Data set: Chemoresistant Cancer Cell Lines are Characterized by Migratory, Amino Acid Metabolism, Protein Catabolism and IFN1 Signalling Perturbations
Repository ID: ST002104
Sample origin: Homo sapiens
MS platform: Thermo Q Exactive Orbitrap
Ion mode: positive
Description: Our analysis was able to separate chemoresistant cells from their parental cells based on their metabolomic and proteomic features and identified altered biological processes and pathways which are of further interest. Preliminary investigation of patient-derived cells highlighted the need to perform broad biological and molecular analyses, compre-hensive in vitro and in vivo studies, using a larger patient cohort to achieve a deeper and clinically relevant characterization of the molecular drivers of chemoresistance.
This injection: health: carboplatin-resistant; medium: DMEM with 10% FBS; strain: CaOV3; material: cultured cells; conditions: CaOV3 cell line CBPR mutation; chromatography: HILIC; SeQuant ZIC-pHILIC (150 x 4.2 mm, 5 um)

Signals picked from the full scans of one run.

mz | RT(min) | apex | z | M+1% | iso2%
550.6084 | 15.48 | 4.3e6 | - | - | -
762.6197 | 15.48 | 4.1e6 | - | - | -
757.6635 | 15.48 | 3.5e6 | - | - | -
779.4827 | 15.48 | 3.5e6 | - | - | -
137.0851 | 15.48 | 3.4e6 | - | - | -
780.4441 | 15.48 | 3.3e6 | - | - | -
137.0534 | 15.48 | 2.9e6 | - | - | -
750.7119 | 15.48 | 2.2e6 | - | - | -
761.6559 | 15.48 | 1.5e6 | - | - | -
320.7703 | 15.48 | 1.2e6 | - | - | -
137.0481 | 15.48 | 1.2e6 | - | - | -
744.7940 | 15.48 | 9.3e5 | - | - | -
777.4858 | 15.50 | 4.5e6 | - | - | -
766.6185 | 15.50 | 2.2e6 | - | - | -
552.6052 | 15.50 | 2.2e6 | - | - | -
133.0760 | 15.50 | 2.1e6 | - | - | -
93.0572 | 15.50 | 2.1e6 | - | - | -
756.7013 | 15.50 | 1.5e6 | - | - | -
110.0602 | 15.50 | 1.2e6 | - | - | -
745.7559 | 15.50 | 1.1e6 | - | - | -
92.0495 | 15.50 | 1.0e6 | - | - | -
151.0866 | 15.51 | 2.9e6 | - | - | -
773.4899 | 15.51 | 2.6e6 | - | - | -
125.0472 | 15.51 | 2.2e6 | - | - | -
842.3958 | 15.51 | 1.3e6 | - | - | -
898.3568 | 15.51 | 1.3e6 | - | - | -
193.9068 | 15.51 | 1.0e6 | - | - | -
124.0393 | 15.51 | 1.0e6 | - | - | -
606.5694 | 15.53 | 3.9e6 | - | - | -
544.6170 | 15.53 | 1.7e6 | - | - | -
666.5245 | 15.53 | 1.4e6 | - | - | -
136.2626 | 15.53 | 1.2e6 | - | - | -
137.8864 | 15.53 | 1.2e6 | - | - | -
778.5211 | 15.53 | 1.2e6 | - | - | -
838.4004 | 15.53 | 1.1e6 | - | - | -
748.5078 | 15.53 | 9.1e5 | - | - | -
137.0565 | 15.54 | 4.1e6 | - | - | -
137.1146 | 15.54 | 2.2e6 | - | - | -
576.6309 | 15.54 | 1.1e6 | - | - | -
954.3171 | 15.54 | 1.0e6 | - | - | -
123.9714 | 15.56 | 1.9e6 | - | - | -
610.5628 | 15.56 | 1.8e6 | - | - | -
900.3548 | 15.56 | 1.2e6 | - | - | -
714.5756 | 15.56 | 9.2e5 | - | - | -
960.3079 | 15.56 | 8.9e5 | - | - | -
137.0518 | 15.57 | 5.3e6 | - | - | -
414.7272 | 15.57 | 3.1e6 | - | - | -
458.7153 | 15.57 | 2.1e6 | - | - | -
626.6819 | 15.57 | 1.4e6 | - | - | -
716.5741 | 15.57 | 1.1e6 | - | - | -
742.5972 | 15.57 | 9.4e5 | - | - | -
364.7817 | 15.59 | 2.3e6 | - | - | -
480.6997 | 15.59 | 2.1e6 | - | - | -
656.6188 | 15.59 | 1.2e6 | - | - | -
808.4636 | 15.59 | 1.2e6 | - | - | -
518.6717 | 15.59 | 1.1e6 | - | - | -
135.0030 | 15.59 | 1.1e6 | - | - | -
482.6965 | 15.59 | 8.8e5 | - | - | -
420.7436 | 15.60 | 4.3e6 | - | - | -
624.6839 | 15.60 | 1.7e6 | - | - | -
568.7235 | 15.60 | 1.5e6 | - | - | -
287.9000 | 15.60 | 1.5e6 | - | - | -
448.7625 | 15.60 | 1.4e6 | - | - | -
416.7246 | 15.60 | 1.3e6 | - | - | -
403.8172 | 15.60 | 1.2e6 | - | - | -
620.6426 | 15.60 | 1.1e6 | - | - | -
404.7746 | 15.60 | 1.0e6 | - | - | -
826.5820 | 15.60 | 1.0e6 | - | - | -
594.6183 | 15.60 | 9.6e5 | - | - | -
461.7761 | 15.60 | 9.1e5 | - | - | -
850.6039 | 15.60 | 8.7e5 | - | - | -
147.0765 | 15.62 | 4.7e6 | - | - | -
137.0927 | 15.62 | 3.4e6 | - | - | -
306.8233 | 15.62 | 3.4e6 | - | - | -
285.9028 | 15.62 | 2.5e6 | - | - | -
508.7694 | 15.62 | 2.5e6 | - | - | -
446.7674 | 15.62 | 2.3e6 | - | - | -
592.7498 | 15.62 | 2.3e6 | - | - | -
566.7267 | 15.62 | 2.0e6 | - | - | -
402.7775 | 15.62 | 2.0e6 | - | - | -
650.7075 | 15.62 | 1.9e6 | - | - | -
130.0499 | 15.62 | 1.9e6 | - | - | -
137.1116 | 15.62 | 1.8e6 | - | - | -
444.7698 | 15.62 | 1.8e6 | - | - | -
345.8584 | 15.62 | 1.7e6 | - | - | -
504.7263 | 15.62 | 1.5e6 | - | - | -
682.6437 | 15.62 | 1.4e6 | - | - | -
510.7665 | 15.62 | 1.4e6 | - | - | -
248.8648 | 15.62 | 1.4e6 | - | - | -
400.7807 | 15.62 | 1.4e6 | - | - | -
792.6486 | 15.62 | 1.3e6 | - | - | -
343.8618 | 15.62 | 1.3e6 | - | - | -
229.9413 | 15.62 | 1.2e6 | - | - | -
564.7285 | 15.62 | 1.2e6 | - | - | -
708.6677 | 15.62 | 1.2e6 | - | - | -
528.7528 | 15.62 | 1.2e6 | - | - | -
588.7079 | 15.62 | 1.1e6 | - | - | -
652.7061 | 15.62 | 1.1e6 | - | - | -
424.7382 | 15.62 | 1.0e6 | - | - | -
401.8197 | 15.62 | 1.0e6 | - | - | -
